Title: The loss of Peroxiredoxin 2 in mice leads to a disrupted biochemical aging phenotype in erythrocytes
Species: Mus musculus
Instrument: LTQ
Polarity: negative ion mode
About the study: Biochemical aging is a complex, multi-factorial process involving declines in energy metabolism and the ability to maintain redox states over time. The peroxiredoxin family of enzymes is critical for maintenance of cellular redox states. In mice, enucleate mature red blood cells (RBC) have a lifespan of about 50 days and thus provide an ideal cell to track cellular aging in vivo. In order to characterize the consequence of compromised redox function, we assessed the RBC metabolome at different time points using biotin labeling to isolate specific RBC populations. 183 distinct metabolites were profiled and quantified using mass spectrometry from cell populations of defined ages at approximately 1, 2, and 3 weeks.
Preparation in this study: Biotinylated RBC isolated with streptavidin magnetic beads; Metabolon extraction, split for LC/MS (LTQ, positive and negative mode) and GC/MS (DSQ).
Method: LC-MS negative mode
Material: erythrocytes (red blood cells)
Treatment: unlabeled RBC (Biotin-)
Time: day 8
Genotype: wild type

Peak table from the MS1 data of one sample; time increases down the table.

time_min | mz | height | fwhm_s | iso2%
0.57 | 376.2 | 9.7e2 | 3 | -
0.57 | 280.3 | 9.4e2 | 5 | -
0.58 | 376.9 | 5.1e3 | 2 | -
0.58 | 340.1 | 2.2e3 | 3 | -
0.58 | 291.1 | 2.1e3 | 3 | -
0.58 | 286.0 | 1.5e3 | 3 | -
0.58 | 636.4 | 1.5e3 | 2 | -
0.58 | 336.2 | 1.4e3 | 2 | -
0.59 | 338.2 | 7.4e3 | 3 | -
0.59 | 261.2 | 5.1e3 | 2 | -
0.59 | 275.0 | 4.5e3 | 4 | -
0.59 | 468.7 | 1.9e3 | 4 | -
0.59 | 248.1 | 1.4e3 | 3 | -
0.60 | 122.3 | 1.2e4 | 4 | -
0.60 | 289.1 | 1.1e4 | 4 | -
0.60 | 222.6 | 2.8e3 | 4 | -
0.60 | 271.3 | 2.0e3 | 3 | -
0.60 | 579.0 | 1.8e3 | 3 | -
0.60 | 438.2 | 1.8e3 | 2 | -
0.60 | 301.1 | 1.7e3 | 2 | -
0.60 | 380.8 | 1.3e4 | 2 | -
0.60 | 478.6 | 9.4e3 | 2 | -
0.60 | 284.9 | 7.6e3 | 5 | -
0.60 | 576.5 | 4.2e3 | 2 | -
0.60 | 561.6 | 3.6e3 | 2 | -
0.60 | 382.1 | 3.6e3 | 2 | -
0.60 | 349.0 | 3.3e3 | 2 | -
0.60 | 550.6 | 2.7e3 | 3 | -
0.60 | 534.9 | 2.6e3 | 2 | -
0.60 | 620.0 | 2.5e3 | 3 | -
0.60 | 373.0 | 2.4e3 | 3 | -
0.60 | 620.7 | 2.3e3 | 3 | -
0.60 | 342.7 | 2.0e3 | 1 | -
0.60 | 646.7 | 1.8e3 | 4 | -
0.60 | 235.1 | 1.8e3 | 2 | -
0.60 | 553.7 | 1.4e3 | 2 | -
0.60 | 632.5 | 1.3e3 | 2 | -
0.60 | 656.6 | 1.3e3 | 2 | -
0.60 | 748.4 | 1.2e3 | 2 | -
0.60 | 570.9 | 1.1e3 | 1 | -
0.60 | 538.3 | 1.1e3 | 3 | -
0.60 | 594.2 | 1.0e3 | 4 | -
0.61 | 562.5 | 1.2e4 | 2 | -
0.61 | 103.2 | 1.2e4 | 3 | -
0.61 | 454.8 | 9.4e3 | 2 | -
0.61 | 451.7 | 9.2e3 | 2 | -
0.61 | 462.6 | 8.4e3 | 3 | -
0.61 | 560.3 | 7.2e3 | 3 | -
0.61 | 386.9 | 6.0e3 | 3 | -
0.61 | 382.8 | 6.0e3 | 3 | -
0.61 | 660.4 | 5.3e3 | 3 | -
0.61 | 500.6 | 3.8e3 | 2 | -
0.61 | 284.4 | 2.9e3 | 5 | -
0.61 | 288.2 | 2.7e3 | 4 | -
0.61 | 330.4 | 2.7e3 | 2 | -
0.61 | 498.9 | 2.7e3 | 2 | -
0.61 | 306.7 | 2.6e3 | 3 | -
0.61 | 446.7 | 2.5e3 | 2 | -
0.61 | 781.6 | 1.9e3 | 2 | -
0.61 | 718.6 | 1.9e3 | 4 | -
0.61 | 587.8 | 1.8e3 | 3 | -
0.61 | 839.9 | 1.6e3 | 3 | -
0.61 | 637.8 | 1.0e3 | 2 | -
0.61 | 311.2 | 1.0e3 | 6 | -
0.62 | 684.1 | 1.0e4 | 3 | -
0.62 | 490.5 | 4.5e3 | 2 | -
0.62 | 426.1 | 4.1e3 | 3 | -
0.62 | 549.7 | 3.4e3 | 3 | -
0.62 | 799.3 | 2.7e3 | 2 | -
0.62 | 680.6 | 2.7e3 | 3 | -
0.62 | 210.1 | 2.4e3 | 3 | -
0.62 | 370.1 | 2.4e3 | 2 | -
0.62 | 588.6 | 2.2e3 | 2 | -
0.62 | 496.7 | 1.5e3 | 2 | -
0.62 | 296.5 | 1.2e3 | 3 | -
0.62 | 176.2 | 1.2e4 | 5 | -
0.62 | 357.0 | 1.2e4 | 3 | -
0.62 | 424.9 | 7.0e3 | 3 | -
0.62 | 658.1 | 3.0e3 | 2 | -
0.62 | 897.2 | 1.4e3 | 1 | -
0.62 | 749.6 | 1.2e3 | 3 | -
0.62 | 298.4 | 1.0e3 | 3 | -
0.63 | 341.9 | 9.9e3 | 4 | -
0.63 | 178.1 | 3.8e3 | 4 | -
0.63 | 388.1 | 2.4e3 | 3 | -
0.63 | 760.4 | 2.1e3 | 2 | -
0.63 | 280.0 | 1.0e3 | 3 | -
0.64 | 306.2 | 1.2e4 | 3 | -
0.64 | 806.5 | 1.1e4 | 2 | -
0.64 | 282.1 | 6.3e3 | 2 | -
0.64 | 242.2 | 2.1e3 | 2 | -
0.64 | 285.4 | 1.8e3 | 2 | -
0.64 | 472.7 | 1.5e3 | 2 | -
0.64 | 880.6 | 1.0e3 | 2 | -
0.64 | 158.3 | 1.1e4 | 3 | -
0.64 | 355.2 | 9.1e3 | 2 | -
0.64 | 294.9 | 7.7e3 | 5 | -
0.64 | 238.2 | 3.4e3 | 2 | -
0.64 | 293.8 | 3.4e3 | 2 | -
0.64 | 442.1 | 2.5e3 | 2 | -
